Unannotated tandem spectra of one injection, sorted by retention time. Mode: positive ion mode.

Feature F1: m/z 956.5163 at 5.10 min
strong (>30%): 184.074
medium (5-30%): 86.097 125.000 956.522

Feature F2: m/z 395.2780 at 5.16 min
strong (>30%): 59.061 395.278

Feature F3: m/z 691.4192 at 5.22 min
strong (>30%): 691.416
weak (<5%): 59.061 64.997 76.936 90.939 91.930 184.074 219.174 291.075 379.264 453.300 661.289

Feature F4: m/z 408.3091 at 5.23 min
strong (>30%): 81.019 94.027 221.175 250.178
medium (5-30%): 89.060 108.043 122.058 136.074 150.089 164.105 178.121 192.136 206.152 220.167 222.180 236.162 248.163 251.181 266.173 362.303 406.294
weak (<5%): 95.035 391.342

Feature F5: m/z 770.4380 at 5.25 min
strong (>30%): 301.212 404.161 770.438
medium (5-30%): 88.998 91.931 184.074 302.215 422.172 448.188 697.408
weak (<5%): 428.162

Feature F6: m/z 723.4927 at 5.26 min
strong (>30%): 80.949 88.113 357.238 393.215
medium (5-30%): 358.241 394.219

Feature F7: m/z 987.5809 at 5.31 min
strong (>30%): 184.074 913.508
medium (5-30%): 86.097 125.000 697.503 885.505 914.512 970.567 987.590
weak (<5%): 185.077 874.442 931.514

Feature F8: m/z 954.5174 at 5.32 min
strong (>30%): 184.074
medium (5-30%): 86.097 125.000 954.515

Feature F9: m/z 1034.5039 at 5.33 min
strong (>30%): 184.074
medium (5-30%): 86.097 125.000 185.078 1034.501

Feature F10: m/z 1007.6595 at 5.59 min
strong (>30%): 184.074
medium (5-30%): 86.097 91.931 125.000 185.077 753.528

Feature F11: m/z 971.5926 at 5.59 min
strong (>30%): 184.074 971.587
medium (5-30%): 86.097 125.000 529.278 693.400 715.512
weak (<5%): 91.929 107.957 185.078 369.205 385.202 443.244 719.420

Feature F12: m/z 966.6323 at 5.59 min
strong (>30%): 259.170
medium (5-30%): 184.074 203.107 260.173
weak (<5%): 86.097 188.084

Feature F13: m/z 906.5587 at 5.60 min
strong (>30%): 86.097 184.074 687.517 906.559
medium (5-30%): 125.000 685.502 686.503 688.520 847.471
weak (<5%): 146.982

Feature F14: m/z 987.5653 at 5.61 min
strong (>30%): 184.074 987.566
medium (5-30%): 86.097 125.000
weak (<5%): 185.078 697.506

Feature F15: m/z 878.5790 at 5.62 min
strong (>30%): 107.050 163.112 184.074 219.175 415.177 471.239 527.300
medium (5-30%): 83.050 86.097 91.932 125.000 149.060 205.123 267.123 416.179 472.240 528.304 563.225 581.242 619.288 637.303 675.356 693.362 694.369 731.410 749.426
weak (<5%): 147.081 583.363 638.299

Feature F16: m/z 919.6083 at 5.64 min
strong (>30%): 86.097 184.074 701.534
medium (5-30%): 91.927 91.933 125.000 146.982 699.512 861.502

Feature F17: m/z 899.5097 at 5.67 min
strong (>30%): 184.074
medium (5-30%): 86.097 91.928 125.000 185.077 899.508

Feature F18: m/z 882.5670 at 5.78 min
strong (>30%): 184.074
medium (5-30%): 86.097 91.928 91.934 125.000
weak (<5%): 864.562 882.565

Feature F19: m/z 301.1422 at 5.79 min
strong (>30%): 301.142
weak (<5%): 61.911 91.929 102.092 106.066

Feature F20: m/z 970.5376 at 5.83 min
strong (>30%): 184.074
medium (5-30%): 86.097 125.000 185.077 970.534

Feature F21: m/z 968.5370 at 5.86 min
strong (>30%): 184.074
medium (5-30%): 86.097 125.000 185.078 968.531

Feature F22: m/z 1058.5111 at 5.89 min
strong (>30%): 184.074
medium (5-30%): 86.097 91.931 125.000 1058.515

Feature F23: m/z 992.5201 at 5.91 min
strong (>30%): 184.074
medium (5-30%): 86.097 125.000 992.525

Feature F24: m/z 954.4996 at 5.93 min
strong (>30%): 184.074
medium (5-30%): 86.097 91.930 125.000 185.077

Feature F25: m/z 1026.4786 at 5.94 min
strong (>30%): 86.097 184.074
medium (5-30%): 125.000 1026.472
weak (<5%): 990.500

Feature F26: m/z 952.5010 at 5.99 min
strong (>30%): 184.074
medium (5-30%): 86.097 91.930 125.000 952.514

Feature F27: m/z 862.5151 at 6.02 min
strong (>30%): 184.074
medium (5-30%): 86.097 91.931 125.000 862.513

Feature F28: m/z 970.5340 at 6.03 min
strong (>30%): 184.074
medium (5-30%): 86.097 125.000 185.078 897.520 970.533

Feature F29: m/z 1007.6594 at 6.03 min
strong (>30%): 184.074
medium (5-30%): 86.097 91.932 125.000 163.040 259.170 1007.652
weak (<5%): 436.439

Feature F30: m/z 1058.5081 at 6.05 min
strong (>30%): 184.074
medium (5-30%): 86.097 91.931 125.000 1022.519 1058.510
weak (<5%): 185.077

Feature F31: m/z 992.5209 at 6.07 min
strong (>30%): 184.074
medium (5-30%): 86.097 91.932 125.000 185.077 992.520

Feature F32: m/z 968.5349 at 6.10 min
strong (>30%): 184.074
medium (5-30%): 86.097 125.000 968.536
weak (<5%): 185.078 219.102 259.170

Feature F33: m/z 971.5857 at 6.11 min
strong (>30%): 184.074
medium (5-30%): 86.097 125.001 185.077 897.514 898.518

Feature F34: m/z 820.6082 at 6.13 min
strong (>30%): 184.074
medium (5-30%): 86.097 125.000 802.599

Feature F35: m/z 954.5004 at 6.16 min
strong (>30%): 184.074
medium (5-30%): 86.097 125.000 185.077 954.507

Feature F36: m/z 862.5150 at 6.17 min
strong (>30%): 184.074
medium (5-30%): 86.097 125.000 862.514

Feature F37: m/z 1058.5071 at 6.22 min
strong (>30%): 184.074
medium (5-30%): 86.097 91.932 125.000 185.078 1058.510
weak (<5%): 1022.515

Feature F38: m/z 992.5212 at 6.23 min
strong (>30%): 184.074
medium (5-30%): 86.097 91.932 125.000 185.077 699.512 992.512

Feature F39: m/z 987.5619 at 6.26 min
strong (>30%): 184.074
medium (5-30%): 86.097 91.931 125.000 987.574
weak (<5%): 954.540

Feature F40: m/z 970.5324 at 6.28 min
strong (>30%): 184.074
medium (5-30%): 86.097 125.000 185.078 970.532

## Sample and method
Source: Homo sapiens
Acquired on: Q-Exactive
Preparation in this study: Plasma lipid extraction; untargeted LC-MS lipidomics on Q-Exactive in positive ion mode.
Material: plasma
Method: positive mode LC-MS, Q-Exactive
Clinical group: early-stage lung cancer
Dataset: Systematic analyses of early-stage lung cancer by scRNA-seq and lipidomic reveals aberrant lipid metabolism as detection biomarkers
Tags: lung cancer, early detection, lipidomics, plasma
